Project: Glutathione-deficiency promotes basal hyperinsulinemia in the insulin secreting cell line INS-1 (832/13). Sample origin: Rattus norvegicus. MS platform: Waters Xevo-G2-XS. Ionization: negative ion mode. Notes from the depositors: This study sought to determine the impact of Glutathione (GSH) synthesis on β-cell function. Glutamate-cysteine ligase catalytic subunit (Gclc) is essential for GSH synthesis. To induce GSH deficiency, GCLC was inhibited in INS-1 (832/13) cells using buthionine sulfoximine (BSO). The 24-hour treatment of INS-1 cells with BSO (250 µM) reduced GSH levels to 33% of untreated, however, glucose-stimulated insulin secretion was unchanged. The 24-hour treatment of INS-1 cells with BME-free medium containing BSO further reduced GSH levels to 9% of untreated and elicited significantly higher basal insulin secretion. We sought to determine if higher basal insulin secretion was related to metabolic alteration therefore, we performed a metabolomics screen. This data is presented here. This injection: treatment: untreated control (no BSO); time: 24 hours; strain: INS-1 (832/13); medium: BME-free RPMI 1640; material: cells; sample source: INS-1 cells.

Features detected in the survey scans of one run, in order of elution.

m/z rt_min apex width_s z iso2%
398.095 1.08 2.5e4 17 1 11
434.026 1.08 2.2e4 17 - -
332.058 1.08 2.1e4 19 - -
334.055 1.08 8.0e3 20 - -
358.047 1.09 6.4e3 17 1 -
342.087 1.09 9.1e4 14 1 -
236.104 1.09 2.7e4 4 - -
293.176 1.10 8.3e4 3 1 -
221.153 1.10 1.7e4 4 1 -
593.170 1.10 1.4e4 8 1 15
220.146 1.10 6.0e3 4 - -
248.579 1.11 5.8e3 35 - -
356.047 1.11 6.3e4 17 1 -
256.958 1.11 1.2e4 6 - -
737.491 1.11 8.1e3 1 - -
232.925 1.12 2.4e4 2 - -
248.973 1.14 1.4e4 4 - -
378.084 1.14 8.3e3 15 - -
140.984 1.15 1.1e4 31 - -
248.970 1.18 1.4e4 4 - -
345.154 1.19 1.7e4 14 - -
115.075 1.21 3.9e4 3 1 -
248.973 1.21 1.5e4 13 - -
412.165 1.21 8.3e3 4 1 -
132.081 1.24 3.3e4 25 - -
176.070 1.24 1.2e4 25 - -
297.152 1.24 1.5e4 81 - -
269.249 1.25 5.9e3 7 - -
129.054 1.26 9.7e3 11 - -
557.295 1.28 3.1e4 7 1 14
232.922 1.32 4.4e4 13 - -
248.970 1.32 1.4e4 3 - -
337.235 1.32 9.6e3 62 - -
232.925 1.33 4.1e4 4 - -
256.962 1.34 1.8e4 7 - -
529.266 1.35 6.7e3 8 1 -
207.007 1.36 1.6e4 16 - -
179.995 1.36 9.6e3 33 - -
523.318 1.36 8.7e3 5 1 -
181.022 1.36 7.5e3 33 - -
256.958 1.37 2.0e4 6 - -
222.079 1.38 8.8e3 8 - -
503.351 1.40 1.5e4 5 1 -
501.335 1.41 1.7e4 6 1 -
171.101 1.41 3.0e4 14 1 -
136.039 1.42 6.1e3 3 - -
248.970 1.42 1.4e4 3 - -
301.104 1.43 8.9e3 3 - -
108.044 1.43 6.7e3 9 - -
124.970 1.43 6.3e3 51 - -
138.055 1.44 4.4e4 8 1 -
165.065 1.47 5.8e3 6 - -
354.051 1.47 5.7e3 9 - -
475.318 1.48 3.4e4 6 1 8
353.048 1.49 2.9e4 11 - -
79.956 1.53 1.2e4 53 - -
80.964 1.53 1.1e4 7 - -
773.536 1.55 1.4e4 4 - -
799.557 1.55 6.2e3 3 - -
232.925 1.55 5.3e4 4 - -
234.923 1.55 6.0e3 5 - -
202.017 1.57 6.1e3 11 - -
165.056 1.57 1.9e4 3 - -
234.920 1.58 6.4e3 4 - -
157.086 1.59 2.4e4 3 - -
365.266 1.59 5.7e3 62 - -
363.250 1.60 6.2e3 13 1 -
264.157 1.60 5.8e3 9 - -
434.025 1.61 2.4e4 6 1 -
333.207 1.61 2.4e4 5 1 -
332.058 1.61 2.3e4 6 1 36
398.095 1.61 1.7e4 8 - -
746.509 1.61 8.4e3 21 - -
378.082 1.61 7.7e3 6 1 -
282.065 1.61 7.3e3 6 - -
187.132 1.61 6.7e3 14 - -
356.048 1.61 4.9e4 6 1 10
342.087 1.61 4.3e4 6 1 6
747.516 1.61 3.3e4 6 - -
107.035 1.61 7.2e3 6 - -
251.101 1.61 6.1e3 3 - -
552.320 1.61 6.1e3 6 1 -
242.174 1.62 8.7e4 8 1 -
292.060 1.62 3.4e4 27 1 7
232.922 1.62 7.1e4 8 1 -
341.269 1.62 2.2e4 8 1 -
282.068 1.62 6.8e3 2 - -
217.109 1.64 1.0e4 18 - -
314.926 1.64 8.8e3 12 1 31
190.088 1.64 6.7e3 5 - -
232.925 1.64 7.6e4 4 - -
256.962 1.64 2.8e4 2 - -
214.913 1.64 1.6e4 13 1 -
292.891 1.64 8.4e3 11 - -
256.958 1.65 2.8e4 16 1 10
254.905 1.65 1.5e4 14 - -
234.920 1.65 8.2e3 6 - -
178.982 1.65 6.2e3 44 - -
211.097 1.66 5.8e3 9 - -
190.087 1.69 7.6e3 11 - -
217.109 1.70 1.1e4 5 - -
251.101 1.70 7.5e3 6 - -
237.087 1.71 6.7e3 18 - -
236.123 1.71 1.3e4 6 - -
122.071 1.72 2.0e4 30 - -
247.119 1.73 2.7e4 29 - -
301.107 1.73 1.9e4 27 1 35
256.233 1.73 1.6e4 7 - -
880.602 1.73 6.3e3 5 - -
313.115 1.73 6.2e3 26 - -
207.123 1.75 2.0e4 30 1 -
203.030 1.75 1.4e4 26 - -
219.123 1.75 6.8e3 32 - -
214.071 1.76 2.5e4 110 - -
236.120 1.76 1.3e4 22 - -
265.046 1.76 8.4e3 3 - -
121.028 1.77 7.4e4 25 - -
156.102 1.79 1.1e4 21 - -
256.958 1.79 1.4e4 3 - -
217.109 1.80 9.6e3 9 - -
256.237 1.80 1.5e4 13 - -
200.092 1.81 6.6e3 21 - -
740.523 1.81 7.5e3 12 - -
232.922 1.82 2.9e4 5 - -
498.289 1.83 3.5e4 21 1 -
507.272 1.86 3.5e4 25 - -
212.339 1.86 8.7e3 71 - -
265.146 1.86 7.4e3 27 - -
256.962 1.87 1.6e4 5 - -
138.002 1.87 7.8e3 13 - -
232.925 1.88 3.1e4 4 - -
508.274 1.88 8.4e3 27 - -
505.255 1.90 6.9e3 26 - -
202.021 1.91 7.2e3 21 - -
483.270 1.91 4.9e4 21 - -
533.286 1.91 1.1e4 44 - -
165.066 1.92 9.8e3 19 - -
236.989 1.92 8.2e3 6 - -
531.271 1.93 1.9e4 42 - -
215.079 1.94 6.5e3 35 - -
484.274 1.95 1.0e4 23 - -
481.255 1.95 3.6e4 21 - -
296.034 1.96 1.3e4 13 - -
232.922 1.98 3.7e4 12 - -
255.235 1.99 8.6e4 6 - -
511.299 1.99 1.5e4 34 1 -
212.223 1.99 3.2e4 106 - -
251.101 1.99 1.0e4 25 - -
392.288 2.00 7.0e3 17 1 -
256.958 2.01 1.8e4 3 - -
482.259 2.01 8.2e3 23 - -
391.285 2.02 2.8e4 15 - -
236.989 2.02 9.4e3 2 - -
165.075 2.03 3.1e4 11 - -
137.082 2.03 1.6e4 10 - -
773.538 2.05 8.5e3 3 - -
801.566 2.05 6.8e3 6 - -
823.563 2.05 6.0e3 10 - -
248.973 2.07 1.6e4 16 - -
231.979 2.07 7.3e3 4 - -
219.045 2.08 1.9e4 8 1 -
262.084 2.09 5.1e4 6 1 -
142.085 2.09 1.4e4 41 - -
266.107 2.09 9.0e3 7 - -
169.096 2.10 5.7e3 43 - -
256.958 2.10 1.8e4 8 1 -
237.084 2.10 1.2e4 6 - -
176.070 2.11 1.1e4 6 - -
132.081 2.11 3.0e4 6 1 -
227.090 2.11 6.2e3 4 - -
256.233 2.12 1.1e4 4 - -
231.976 2.12 8.3e3 28 - -
173.117 2.12 7.5e3 14 - -
249.054 2.13 2.1e4 4 - -
187.009 2.13 6.1e3 28 - -
227.090 2.15 7.8e3 4 - -
232.922 2.15 3.5e4 1 - -
242.174 2.16 2.6e4 4 1 -
204.048 2.16 7.0e3 8 - -
251.097 2.16 6.5e3 2 - -
158.060 2.16 1.1e4 41 - -
256.962 2.17 1.6e4 4 - -
313.238 2.18 7.8e3 10 1 -
200.128 2.19 8.1e3 10 - -
260.069 2.19 1.8e4 25 - -
902.593 2.19 1.1e4 5 - -
552.272 2.19 8.1e3 17 1 -
251.101 2.19 5.8e3 2 - -
848.579 2.19 5.8e3 3 - -
906.621 2.20 1.1e4 5 1 37
904.605 2.20 1.0e4 5 1 -
918.619 2.20 8.4e3 5 1 -
920.631 2.20 7.4e3 6 1 -
810.574 2.20 6.0e3 3 1 -
952.619 2.20 6.0e3 4 1 -
890.592 2.20 3.8e4 3 1 -
878.592 2.20 3.8e4 4 1 -
876.578 2.20 3.0e4 3 1 -
219.042 2.20 5.8e3 8 - -
892.607 2.21 5.5e4 3 1 -
772.530 2.21 5.2e4 3 1 102
894.620 2.21 3.1e4 4 1 28
880.607 2.21 2.6e4 5 1 30
928.607 2.21 1.7e4 3 1 -
930.622 2.21 1.2e4 3 1 -
227.093 2.21 6.9e3 3 - -
874.562 2.21 6.2e3 9 1 -
888.576 2.21 6.1e3 4 1 -
822.595 2.21 7.6e3 4 - -
806.574 2.22 2.8e4 6 1 52
849.572 2.22 8.4e3 5 - -
926.596 2.22 8.2e3 8 1 -
850.564 2.22 7.1e4 3 1 -
147.065 2.22 1.7e4 15 - -
750.533 2.23 6.6e4 4 1 -
528.272 2.23 2.0e4 15 1 15
719.465 2.23 1.2e4 4 - -
236.993 2.23 1.1e4 5 - -
187.096 2.23 9.8e3 8 - -
862.562 2.23 9.8e3 4 1 -
848.547 2.23 8.8e3 7 - -
903.594 2.23 6.3e3 7 - -
227.090 2.23 5.7e3 5 - -
922.580 2.23 6.3e3 4 1 55
838.561 2.24 3.9e4 3 1 -
780.556 2.24 3.7e4 3 1 -
189.052 2.24 2.0e4 14 1 -
779.548 2.24 7.8e3 5 - -
721.482 2.24 4.4e4 4 - -
824.550 2.24 2.6e4 3 1 -
695.465 2.24 2.5e4 4 1 -
823.563 2.24 9.3e3 4 - -
766.820 2.24 6.9e3 3 - -
836.543 2.24 6.2e3 3 1 -
260.069 2.25 1.6e4 20 - -
720.487 2.25 1.5e4 2 - -
752.530 2.25 1.6e4 6 - -
872.617 2.25 6.8e3 3 - -
725.513 2.26 2.6e4 4 - -
784.583 2.26 1.7e4 3 1 -
782.567 2.26 1.2e4 5 1 -
256.237 2.26 1.0e4 3 - -
828.574 2.26 7.5e4 4 1 -
812.544 2.26 2.1e4 3 1 -
786.511 2.26 1.9e4 4 1 -
693.448 2.26 7.0e3 6 1 -
814.560 2.27 4.1e4 3 1 -
726.515 2.27 2.6e4 4 1 -
754.538 2.27 1.6e4 4 - -
236.989 2.27 1.2e4 3 - -
798.532 2.27 1.1e4 4 - -
822.570 2.27 8.2e3 5 - -
799.551 2.27 8.1e3 5 - -
898.582 2.27 5.8e3 6 - -
697.480 2.27 3.5e4 4 - -
800.549 2.27 2.9e4 4 1 -
756.555 2.28 3.7e4 4 1 -
821.578 2.28 1.4e4 10 - -
699.495 2.29 4.7e4 5 - -
794.558 2.29 4.7e4 3 - -
740.522 2.29 4.0e4 6 1 -
760.496 2.29 3.1e4 3 1 -
728.524 2.29 2.8e4 4 1 -
698.486 2.29 2.6e4 4 - -
761.492 2.29 1.5e4 3 - -
669.448 2.29 1.0e4 4 - -
753.468 2.29 8.8e3 5 - -
755.480 2.29 8.4e3 5 - -
714.506 2.29 5.8e4 6 1 -
232.076 2.29 3.1e4 7 - -
758.569 2.29 2.6e4 4 - -
732.495 2.29 7.4e3 3 1 -
177.032 2.29 6.5e3 3 - -
700.499 2.30 3.8e4 5 1 -
736.494 2.30 3.7e4 3 1 -
673.478 2.30 2.3e4 5 1 -
265.049 2.30 1.8e4 15 - -
670.453 2.30 6.2e3 5 - -
419.255 2.30 6.2e3 6 1 -
1019.654 2.30 5.8e3 4 1 -
671.465 2.31 5.2e4 4 1 -
730.539 2.31 5.0e4 4 1 -
345.086 2.31 3.3e4 13 1 -
645.448 2.31 2.3e4 4 1 11
773.544 2.31 1.0e4 4 - -
790.842 2.31 8.5e3 2 - -
704.464 2.31 8.2e3 3 1 -
1021.666 2.31 7.8e3 5 1 28
872.564 2.31 7.1e3 4 1 -
667.428 2.31 6.7e3 5 1 -
993.637 2.31 1.4e4 3 1 23
727.452 2.31 1.2e4 3 - -
713.440 2.31 7.4e3 3 - -
667.435 2.31 7.3e3 5 1 -
702.506 2.32 2.1e4 4 1 -
688.492 2.32 4.8e4 3 1 -
748.516 2.32 4.3e4 3 - -
263.086 2.32 1.8e4 6 - -
236.076 2.32 1.4e4 8 - -
643.434 2.32 1.0e4 5 1 -
901.545 2.33 6.0e3 6 1 35
344.088 2.33 7.9e3 7 - -
284.066 2.33 5.9e3 7 - -
205.064 2.34 2.5e4 5 - -
256.962 2.34 2.3e4 3 - -
712.492 2.34 8.8e3 6 - -
690.506 2.34 2.3e4 3 1 8
341.269 2.35 1.5e4 3 1 -
236.993 2.35 1.4e4 6 - -
662.475 2.36 7.7e3 3 1 -
736.508 2.37 1.3e4 3 1 -
686.476 2.37 7.6e3 7 - -
256.233 2.37 8.4e3 2 - -
126.001 2.38 3.7e4 7 - -
256.958 2.38 2.5e4 20 1 -
169.990 2.38 1.2e4 7 - -
251.994 2.38 6.7e3 7 - -
234.923 2.38 6.4e3 13 - -
264.084 2.38 5.9e3 2 - -
191.972 2.38 7.4e3 7 - -
233.923 2.39 7.1e3 15 - -
217.001 2.39 6.7e3 34 - -
176.981 2.39 6.0e3 4 - -
154.946 2.40 7.5e4 40 - -
236.989 2.40 1.5e4 3 - -
141.016 2.40 1.3e4 66 - -
178.982 2.40 1.1e4 44 - -
173.957 2.40 6.6e3 41 - -
119.015 2.41 2.2e4 45 1 -
256.237 2.41 8.4e3 3 - -
174.954 2.41 6.2e3 39 - -
172.957 2.42 7.4e4 38 - -
232.922 2.42 5.1e4 8 - -
196.992 2.42 4.0e4 41 1 -
76.969 2.42 2.8e4 40 - -
94.979 2.42 8.3e4 49 - -
713.560 2.42 6.4e3 16 - -
155.945 2.42 6.2e3 22 - -
748.530 2.43 6.8e3 9 - -
202.025 2.46 6.6e3 36 - -
616.469 2.46 7.0e3 11 1 -
759.566 2.47 2.0e4 11 - -
201.025 2.47 3.4e4 45 - -
236.993 2.47 1.5e4 5 - -
614.455 2.47 1.2e4 10 1 -
761.579 2.48 1.1e4 11 - -
747.562 2.48 9.5e3 12 - -
934.583 2.48 8.2e3 16 1 -
209.043 2.49 1.7e4 5 - -
156.027 2.49 8.1e3 5 - -
760.569 2.49 8.1e3 13 - -
134.314 2.50 3.1e4 6 - -
209.046 2.50 1.8e4 6 1 -
642.486 2.50 6.2e3 12 - -
92.024 2.50 5.7e3 7 - -
936.595 2.51 6.0e3 19 1 -
107.035 2.51 3.2e4 7 - -
492.344 2.52 2.1e4 12 - -
912.590 2.52 6.1e3 13 1 -
252.091 2.53 3.1e4 6 - -
910.581 2.53 2.0e4 15 - -
908.565 2.53 1.4e4 15 - -
251.088 2.53 1.4e4 7 - -
243.061 2.53 1.3e4 6 - -
423.155 2.53 7.4e3 4 1 -
370.103 2.53 6.6e3 5 - -
235.074 2.54 5.6e4 6 1 -
232.925 2.55 3.8e4 4 - -
328.093 2.55 7.5e3 5 - -
952.592 2.56 1.6e4 15 1 -
580.359 2.56 8.8e3 4 1 -
538.350 2.56 7.3e3 5 1 -
478.327 2.56 6.2e3 9 - -
950.578 2.56 2.0e4 15 1 -
929.596 2.56 8.7e3 19 - -
235.077 2.57 5.0e4 1 - -
139.062 2.57 1.5e4 3 - -
582.376 2.57 8.6e3 7 1 -
602.345 2.57 6.0e3 5 - -
926.577 2.58 2.9e4 16 1 -
687.542 2.58 2.2e4 13 1 9
928.592 2.58 2.0e4 15 - -
287.063 2.58 8.5e3 3 - -
279.036 2.58 7.6e3 4 - -
248.079 2.58 7.4e3 7 2 -
924.563 2.59 2.4e4 17 - -
346.064 2.60 4.6e4 13 1 34
685.527 2.60 3.5e4 13 1 -
735.521 2.60 2.5e4 4 1 -
737.530 2.60 2.1e4 4 1 29
320.045 2.60 9.7e3 14 - -
268.799 2.60 8.6e3 3 - -
490.330 2.60 6.0e3 12 - -
542.330 2.60 5.9e3 5 1 -
509.285 2.60 1.2e4 2 1 -
659.510 2.60 1.0e4 9 - -
522.270 2.60 6.3e3 10 - -
542.336 2.60 5.7e3 4 - -
766.525 2.61 1.4e4 8 1 37
709.503 2.61 8.4e3 4 1 38
